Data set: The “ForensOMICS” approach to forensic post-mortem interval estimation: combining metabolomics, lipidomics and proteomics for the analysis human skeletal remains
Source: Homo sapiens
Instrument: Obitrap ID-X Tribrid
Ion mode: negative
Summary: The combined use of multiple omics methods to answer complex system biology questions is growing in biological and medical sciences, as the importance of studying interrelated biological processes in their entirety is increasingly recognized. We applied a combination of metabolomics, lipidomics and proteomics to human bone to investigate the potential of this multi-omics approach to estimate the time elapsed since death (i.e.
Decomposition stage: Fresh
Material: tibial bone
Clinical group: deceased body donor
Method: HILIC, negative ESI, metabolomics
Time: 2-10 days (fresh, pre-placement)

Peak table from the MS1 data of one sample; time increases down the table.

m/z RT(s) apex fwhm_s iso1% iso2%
560.347 368 8.7e4 62 - -
745.481 368 5.3e4 7 52 -
1136.651 368 4.6e4 7 80 40
923.610 368 3.4e4 5 - -
614.498 368 3.1e4 4 - -
956.227 368 3.4e4 6 - -
943.200 369 7.7e4 6 55 50
922.606 369 5.4e4 6 - -
1065.207 369 3.1e4 5 81 95
969.221 370 1.1e5 6 68 46
968.220 370 1.0e5 6 - -
941.201 370 6.9e4 6 89 -
744.552 370 3.2e4 6 - -
703.513 371 5.6e4 9 38 27
605.334 372 4.3e4 57 - -
650.866 373 8.1e4 63 15 -
656.883 373 4.9e4 27 - -
644.848 373 4.8e4 36 - -
724.870 373 2.9e4 27 - -
540.461 374 9.6e4 6 40 -
557.451 374 5.9e4 6 42 -
575.429 374 5.5e4 6 27 -
440.887 374 4.8e4 43 - -
482.331 374 6.6e4 66 - -
530.432 374 5.5e4 6 41 -
697.523 374 4.9e4 12 - -
646.854 374 3.9e4 28 - -
362.939 374 2.9e4 56 - -
654.438 374 2.9e4 5 53 -
483.326 376 7.8e4 70 - -
510.879 376 7.1e4 128 - -
572.850 376 5.2e4 25 - -
699.476 376 3.1e4 14 - -
712.836 376 3.6e4 27 - -
504.863 377 5.1e4 52 - -
570.472 377 5.1e4 5 50 -
510.348 377 3.2e4 9 - -
436.875 377 4.3e4 53 - -
560.442 377 3.4e4 5 47 -
442.892 378 7.4e4 66 - -
